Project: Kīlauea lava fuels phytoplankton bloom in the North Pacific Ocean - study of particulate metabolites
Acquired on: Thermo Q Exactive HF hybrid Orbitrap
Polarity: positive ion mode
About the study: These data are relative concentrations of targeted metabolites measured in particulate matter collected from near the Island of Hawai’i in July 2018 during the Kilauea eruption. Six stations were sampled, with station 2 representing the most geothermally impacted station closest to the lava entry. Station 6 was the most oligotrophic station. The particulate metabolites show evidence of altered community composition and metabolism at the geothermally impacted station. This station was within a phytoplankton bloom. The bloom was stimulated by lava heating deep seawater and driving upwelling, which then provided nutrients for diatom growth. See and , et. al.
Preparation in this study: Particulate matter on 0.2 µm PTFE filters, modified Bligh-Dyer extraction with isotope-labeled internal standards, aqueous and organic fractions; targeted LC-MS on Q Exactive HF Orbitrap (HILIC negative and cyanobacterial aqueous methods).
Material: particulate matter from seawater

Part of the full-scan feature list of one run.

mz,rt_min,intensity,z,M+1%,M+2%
516.666,0.74,2.1e5,-,-,-
338.778,0.74,1.9e5,-,-,-
588.569,0.74,1.9e5,-,-,-
321.846,0.74,1.9e5,-,-,-
238.820,0.74,1.9e5,-,-,-
454.774,0.74,1.7e5,-,-,-
174.112,0.74,9.2e5,-,-,-
134.118,0.74,7.7e5,-,-,-
338.796,0.74,7.2e5,-,-,-
232.829,0.74,6.6e5,-,-,-
251.940,0.74,6.2e5,-,-,-
267.095,0.74,6.1e5,-,-,-
236.823,0.74,5.7e5,-,-,-
275.853,0.74,5.5e5,-,-,-
198.965,0.74,5.4e5,-,-,-
174.871,0.74,5.2e5,-,-,-
228.924,0.74,5.0e5,-,-,-
528.614,0.74,4.8e5,-,-,-
456.711,0.74,4.8e5,-,-,-
250.804,0.74,4.8e5,-,-,-
336.859,0.74,4.5e5,-,-,-
174.087,0.74,4.3e5,-,-,-
396.755,0.74,4.2e5,-,-,-
157.939,0.74,4.0e5,-,-,-
366.722,0.74,3.9e5,-,-,-
273.856,0.74,3.8e5,-,-,-
394.818,0.74,3.6e5,-,-,-
355.111,0.74,3.2e5,-,-,-
542.594,0.74,3.1e5,-,-,-
514.669,0.74,3.0e5,-,-,-
454.714,0.74,3.0e5,-,-,-
252.801,0.74,3.0e5,-,-,-
338.857,0.74,2.7e5,-,-,-
233.872,0.74,2.7e5,-,-,-
400.749,0.74,2.6e5,-,-,-
346.888,0.74,2.6e5,-,-,-
188.128,0.74,2.6e5,-,-,-
273.916,0.74,2.5e5,-,-,-
260.197,0.74,2.5e5,-,-,-
99.980,0.74,2.3e5,-,-,-
272.961,0.74,2.1e5,-,-,-
386.786,0.74,2.1e5,-,-,-
284.850,0.74,2.0e5,-,-,-
446.671,0.74,2.0e5,-,-,-
522.622,0.74,1.7e5,-,-,-
294.885,0.74,1.6e5,-,-,-
369.127,0.75,9.8e5,-,-,-
224.876,0.75,6.2e5,-,-,-
217.894,0.75,6.0e5,-,-,-
134.081,0.75,5.6e5,-,-,-
248.807,0.75,4.1e5,-,-,-
142.007,0.75,4.0e5,-,-,-
124.087,0.75,2.8e5,-,-,-
145.099,0.75,2.8e5,-,-,-
396.815,0.75,2.6e5,-,-,-
93.022,0.75,2.5e5,-,-,-
444.745,0.75,2.5e5,-,-,-
342.790,0.75,2.3e5,-,-,-
377.093,0.75,2.3e5,-,-,-
219.891,0.75,2.3e5,-,-,-
178.865,0.75,1.9e5,-,-,-
250.840,0.75,1.8e5,-,-,-
384.789,0.75,1.6e5,-,-,-
502.704,0.75,1.6e5,-,-,-
328.749,0.75,1.4e5,-,-,-
149.063,0.75,5.5e5,-,-,-
391.109,0.75,4.3e5,-,-,-
270.869,0.75,2.3e5,-,-,-
689.212,0.75,2.2e5,-,-,-
115.076,0.75,2.0e5,-,-,-
233.969,0.75,1.7e5,-,-,-
142.054,0.75,1.5e5,-,-,-
108.045,0.75,1.5e5,-,-,-
311.817,0.75,1.3e5,-,-,-
175.108,0.76,1.0e6,-,-,-
236.998,0.76,6.3e5,-,-,-
268.872,0.76,5.2e5,-,-,-
307.083,0.76,4.6e5,-,-,-
130.086,0.76,3.9e5,-,-,-
158.081,0.76,3.6e5,-,-,-
190.848,0.76,3.5e5,-,-,-
191.074,0.76,3.3e5,-,-,-
311.121,0.76,3.1e5,-,-,-
326.831,0.76,2.3e5,-,-,-
247.948,0.76,2.0e5,-,-,-
156.102,0.76,1.8e5,-,-,-
208.859,0.76,1.5e5,-,-,-
233.113,0.76,1.3e5,-,-,-
291.105,0.76,6.9e5,-,-,-
209.084,0.76,6.5e5,-,-,-
136.001,0.76,5.5e5,-,-,-
100.113,0.76,5.1e5,-,-,-
246.955,0.76,4.6e5,-,-,-
122.547,0.76,3.7e5,-,-,-
231.134,0.76,3.7e5,-,-,-
260.936,0.76,3.6e5,-,-,-
173.916,0.76,3.4e5,-,-,-
99.056,0.76,3.2e5,-,-,-
208.039,0.76,3.1e5,-,-,-
231.875,0.76,2.8e5,-,-,-
262.933,0.76,2.4e5,-,-,-
186.028,0.76,1.4e5,-,-,-
216.940,0.76,1.3e5,-,-,-
290.061,0.77,6.6e5,-,-,-
94.066,0.77,6.3e5,-,-,-
348.070,0.77,5.8e5,-,-,-
244.093,0.77,5.4e5,-,-,-
244.958,0.77,5.4e5,-,-,-
266.075,0.77,4.5e5,-,-,-
370.053,0.77,4.4e5,-,-,-
127.073,0.77,4.2e5,-,-,-
262.050,0.77,3.6e5,-,-,-
273.094,0.77,3.2e5,-,-,-
348.020,0.77,3.2e5,-,-,-
392.034,0.77,1.9e5,-,-,-
103.051,0.77,1.8e5,-,-,-
167.074,0.77,1.4e5,-,-,-
194.118,0.78,5.6e5,-,-,-
213.036,0.78,2.5e5,-,-,-
101.053,0.78,1.3e5,-,-,-
171.099,0.78,1.3e5,-,-,-
163.012,0.78,1.3e5,-,-,-
180.073,0.78,9.0e5,2,14,-
160.037,0.78,5.7e5,-,-,-
191.054,0.78,3.5e5,-,-,-
119.988,0.78,2.3e5,-,-,-
230.923,0.78,2.1e5,-,-,-
346.840,0.78,1.7e5,-,-,-
188.035,0.78,1.3e5,-,-,-
115.958,0.78,1.3e5,-,-,-
198.011,0.79,1.6e5,-,-,-
133.968,0.79,1.3e5,-,-,-
178.123,0.79,1.1e5,-,-,-
141.066,0.79,4.8e5,-,-,-
178.144,0.79,1.8e5,-,-,-
97.040,0.79,1.6e5,-,-,-
120.023,0.79,1.4e5,-,-,-
310.863,0.79,1.1e5,-,-,-
442.748,0.79,9.9e4,-,-,-
122.060,0.80,2.6e5,-,-,-
179.068,0.80,7.9e4,-,-,-
186.113,0.80,4.5e5,-,-,-
166.916,0.80,2.8e5,-,-,-
268.104,0.80,2.7e5,-,-,-
136.022,0.80,8.8e4,-,-,-
332.780,0.80,8.0e4,-,-,-
174.014,0.81,9.0e5,-,-,-
157.097,0.81,6.7e5,-,-,-
231.973,0.81,4.8e5,-,-,-
229.958,0.81,3.3e5,-,-,-
239.051,0.81,3.2e5,-,-,-
289.931,0.81,3.0e5,-,-,-
96.045,0.81,2.4e5,-,-,-
255.029,0.81,2.1e5,-,-,-
364.811,0.81,1.9e5,-,-,-
291.928,0.81,1.7e5,-,-,-
270.049,0.81,1.7e5,-,-,-
139.052,0.81,1.4e5,-,-,-
315.945,0.81,1.1e5,-,-,-
373.099,0.81,1.0e5,-,-,-
195.076,0.81,1.0e5,-,-,-
274.821,0.81,8.2e4,-,-,-
126.545,0.81,2.0e5,-,-,-
351.116,0.81,1.9e5,-,-,-
205.118,0.81,1.4e5,-,-,-
118.061,0.81,1.3e5,-,-,-
258.980,0.81,1.1e5,-,-,-
112.087,0.81,1.0e5,-,-,-
146.067,0.81,9.0e4,-,-,-
130.098,0.82,6.9e5,-,-,-
174.149,0.82,5.2e5,-,-,-
166.053,0.82,4.7e5,-,-,-
128.071,0.82,1.6e5,-,-,-
104.031,0.82,1.2e5,-,-,-
220.935,0.82,8.4e4,-,-,-
210.913,0.82,7.6e4,-,-,-
106.050,0.82,7.3e4,-,-,-
104.908,0.82,6.1e4,-,-,-
148.043,0.82,1.0e6,-,-,-
267.918,0.82,2.3e5,-,-,-
352.845,0.82,1.6e5,-,-,-
213.123,0.82,1.2e5,-,-,-
168.088,0.82,8.6e4,-,-,-
306.852,0.83,2.7e5,-,-,-
189.076,0.83,1.9e5,-,-,-
168.102,0.83,1.9e5,-,-,-
144.934,0.83,1.1e5,-,-,-
159.113,0.83,6.9e4,-,-,-
166.121,0.83,1.1e5,-,-,-
330.863,0.83,8.6e4,-,-,-
188.092,0.84,2.0e5,-,-,-
213.983,0.84,1.0e5,-,-,-
180.574,0.84,9.3e4,-,-,-
163.079,0.84,9.2e4,-,-,-
212.139,0.84,8.4e4,-,-,-
219.929,0.84,6.8e4,-,-,-
170.958,0.84,5.0e4,-,-,-
175.119,0.84,4.0e5,-,-,-
284.870,0.84,3.2e5,-,-,-
245.936,0.84,2.6e5,-,-,-
288.203,0.84,2.4e5,-,-,-
226.891,0.84,2.2e5,-,-,-
332.955,0.84,1.4e5,-,-,-
233.113,0.84,1.3e5,-,-,-
244.901,0.84,1.2e5,-,-,-
176.066,0.84,1.1e5,-,-,-
162.002,0.84,9.2e4,-,-,-
303.902,0.84,8.0e4,-,-,-
207.068,0.84,7.2e4,-,-,-
242.000,0.84,7.1e4,-,-,-
188.563,0.84,7.0e4,-,-,-
354.089,0.84,6.8e4,-,-,-
168.025,0.84,6.1e4,-,-,-
144.605,0.85,4.3e5,-,-,-
244.024,0.85,2.5e5,-,-,-
134.118,0.85,1.8e5,-,-,-
313.910,0.85,1.5e5,-,-,-
316.978,0.85,1.5e5,-,-,-
235.907,0.85,1.0e5,-,-,-
222.920,0.85,9.5e4,-,-,-
209.154,0.85,7.3e4,-,-,-
155.994,0.85,7.0e4,-,-,-
150.077,0.85,4.4e5,-,-,-
259.148,0.85,1.7e5,-,-,-
245.150,0.86,4.0e5,-,-,-
130.123,0.86,8.2e4,-,-,-
218.139,0.87,2.0e5,-,-,-
290.061,0.87,1.9e5,-,-,-
309.939,0.87,6.9e4,-,-,-
252.046,0.87,6.7e4,-,-,-
202.997,0.87,7.0e5,1,14,-
262.888,0.87,3.9e5,-,-,-
221.008,0.87,3.1e5,-,-,-
205.089,0.87,1.8e5,-,-,-
217.118,0.87,1.3e5,-,-,-
177.058,0.87,1.3e5,-,-,-
213.969,0.87,9.1e4,-,-,-
199.169,0.87,7.0e4,-,-,-
228.098,0.88,8.5e5,-,-,-
250.080,0.88,7.1e5,-,-,-
101.060,0.88,5.7e5,-,-,-
219.047,0.88,5.0e5,-,-,-
161.130,0.88,2.5e5,-,-,-
168.066,0.88,2.5e5,-,-,-
125.096,0.88,2.3e5,-,-,-
325.137,0.88,2.1e5,-,-,-
196.097,0.88,1.0e5,-,-,-
228.134,0.88,7.5e5,-,-,-
101.004,0.88,5.4e5,-,-,-
851.264,0.88,5.0e5,-,-,-
354.057,0.88,4.7e5,-,-,-
102.971,0.88,4.1e5,-,-,-
120.024,0.88,4.0e5,-,-,-
282.120,0.88,3.5e5,-,-,-
269.161,0.88,3.4e5,-,-,-
613.159,0.88,3.2e5,-,-,-
426.129,0.88,3.1e5,-,-,-
150.055,0.88,2.9e5,-,-,-
434.159,0.88,2.8e5,-,-,-
113.060,0.88,2.6e5,-,-,-
99.044,0.88,2.3e5,-,-,-
248.113,0.88,1.7e5,-,-,-
197.992,0.88,1.4e5,-,-,-
101.031,0.88,1.2e5,-,-,-
111.044,0.88,1.1e5,-,-,-
234.097,0.88,9.4e4,-,-,-
260.197,0.89,8.2e5,-,-,-
271.129,0.89,6.0e5,-,-,-
219.134,0.89,6.0e5,-,-,-
458.218,0.89,5.0e5,2,40,-
370.052,0.89,4.5e5,-,-,-
491.224,0.89,4.5e5,-,-,-
317.134,0.89,4.5e5,-,-,-
182.117,0.89,3.3e5,-,-,-
205.118,0.89,2.5e5,-,-,-
394.188,0.89,2.4e5,-,-,-
208.635,0.89,1.9e5,-,-,-
405.180,0.89,1.8e5,-,-,-
184.133,0.89,1.8e5,-,-,-
120.981,0.89,1.7e5,-,-,-
180.124,0.89,1.5e5,-,-,-
345.046,0.89,9.8e5,-,-,-
182.067,0.89,8.0e5,-,-,-
204.079,0.89,7.0e5,-,-,-
323.064,0.89,5.3e5,-,-,-
259.165,0.89,3.7e5,-,-,-
126.066,0.89,3.6e5,-,-,-
522.247,0.89,3.6e5,-,-,-
174.014,0.89,3.4e5,-,-,-
152.032,0.89,3.3e5,-,-,-
259.129,0.89,3.1e5,-,-,-
469.209,0.89,2.8e5,-,-,-
255.029,0.89,2.7e5,-,-,-
187.144,0.89,2.6e5,-,-,-
121.040,0.89,2.4e5,-,-,-
533.238,0.89,2.4e5,-,-,-
367.028,0.89,2.2e5,-,-,-
175.108,0.89,2.0e5,-,-,-
245.155,0.89,2.0e5,-,-,-
230.150,0.89,2.0e5,-,-,-
507.156,0.89,1.9e5,-,-,-
217.089,0.89,1.8e5,-,-,-
216.096,0.89,1.7e5,-,-,-
188.115,0.89,1.4e5,-,-,-
194.631,0.89,1.3e5,-,-,-
333.177,0.89,1.2e5,-,-,-
232.129,0.89,1.2e5,-,-,-
127.039,0.89,1.1e5,-,-,-
90.948,0.89,1.1e5,-,-,-
375.224,0.89,9.9e4,-,-,-
180.575,0.89,9.6e4,-,-,-
121.101,0.89,7.9e4,-,-,-
242.150,0.90,5.9e5,-,-,-
402.162,0.90,4.8e5,-,-,-
213.123,0.90,4.2e5,-,-,-
183.076,0.90,4.2e5,-,-,-
395.303,0.90,4.2e5,-,-,-
180.136,0.90,3.8e5,-,-,-
110.060,0.90,3.5e5,-,-,-
586.276,0.90,3.5e5,-,-,-
400.146,0.90,3.4e5,-,-,-
208.154,0.90,3.3e5,-,-,-
424.144,0.90,2.8e5,-,-,-
257.113,0.90,2.7e5,-,-,-
210.062,0.90,2.5e5,-,-,-
351.116,0.90,2.3e5,-,-,-
422.128,0.90,2.3e5,-,-,-
217.957,0.90,2.1e5,-,-,-
229.155,0.90,1.7e5,-,-,-
331.234,0.90,1.7e5,-,-,-
99.081,0.90,1.6e5,-,-,-
308.954,0.90,1.4e5,-,-,-
364.065,0.90,1.3e5,-,-,-
127.112,0.90,1.2e5,-,-,-
129.102,0.90,1.2e5,-,-,-
169.122,0.90,8.7e4,-,-,-
201.440,0.90,7.7e5,-,-,-
202.924,0.90,7.5e5,-,-,-
116.053,0.90,7.0e5,-,-,-
123.117,0.90,5.9e5,-,-,-
137.059,0.90,5.0e5,-,-,-
232.980,0.90,4.9e5,-,-,-
189.005,0.90,4.7e5,-,-,-
209.045,0.90,4.1e5,-,-,-
221.084,0.90,4.0e5,-,-,-
191.034,0.90,3.8e5,-,-,-
222.603,0.90,3.3e5,-,-,-
224.162,0.90,3.3e5,-,-,-
201.968,0.90,2.7e5,-,-,-
179.016,0.90,2.7e5,-,-,-
650.305,0.90,2.6e5,2,65,-
276.155,0.90,2.4e5,-,-,-
128.107,0.90,1.9e5,-,-,-
188.121,0.90,1.9e5,-,-,-
200.040,0.90,1.7e5,-,-,-
125.060,0.90,1.7e5,-,-,-
155.107,0.90,1.6e5,-,-,-
208.653,0.90,1.6e5,-,-,-
230.642,0.90,1.6e5,-,-,-
347.192,0.90,1.4e5,-,-,-
184.980,0.90,1.4e5,-,-,-
143.070,0.90,1.3e5,-,-,-
320.206,0.90,1.2e5,-,-,-
109.065,0.90,1.2e5,-,-,-
330.060,0.90,1.1e5,-,-,-
107.086,0.90,1.1e5,-,-,-
108.081,0.90,1.1e5,-,-,-
157.122,0.90,1.1e5,-,-,-
204.995,0.90,9.8e4,-,-,-
238.093,0.90,9.6e4,-,-,-
212.074,0.91,7.9e5,1,17,-
167.023,0.91,7.7e5,-,-,-
204.065,0.91,6.3e5,-,-,-
227.081,0.91,5.8e5,-,-,-
186.055,0.91,5.6e5,-,-,-
232.060,0.91,5.4e5,-,-,-
243.059,0.91,3.8e5,-,-,-
246.145,0.91,3.7e5,-,-,-
198.008,0.91,3.6e5,-,-,-
220.043,0.91,3.3e5,-,-,-
184.170,0.91,3.3e5,-,-,-
149.940,0.91,2.9e5,-,-,-
162.998,0.91,2.8e5,-,-,-
230.139,0.91,2.6e5,-,-,-
223.056,0.91,2.5e5,-,-,-
127.033,0.91,2.3e5,-,-,-
96.053,0.91,2.2e5,-,-,-
162.007,0.91,1.8e5,-,-,-
197.027,0.91,1.8e5,-,-,-
111.081,0.91,1.8e5,-,-,-
120.081,0.91,1.7e5,-,-,-
97.029,0.91,1.7e5,-,-,-
351.164,0.91,1.6e5,-,-,-
171.138,0.91,1.6e5,-,-,-
306.004,0.91,1.3e5,-,-,-
91.028,0.91,1.3e5,-,-,-
98.985,0.91,1.3e5,-,-,-
269.111,0.91,1.2e5,-,-,-
321.982,0.91,1.1e5,-,-,-
199.169,0.91,9.5e4,-,-,-
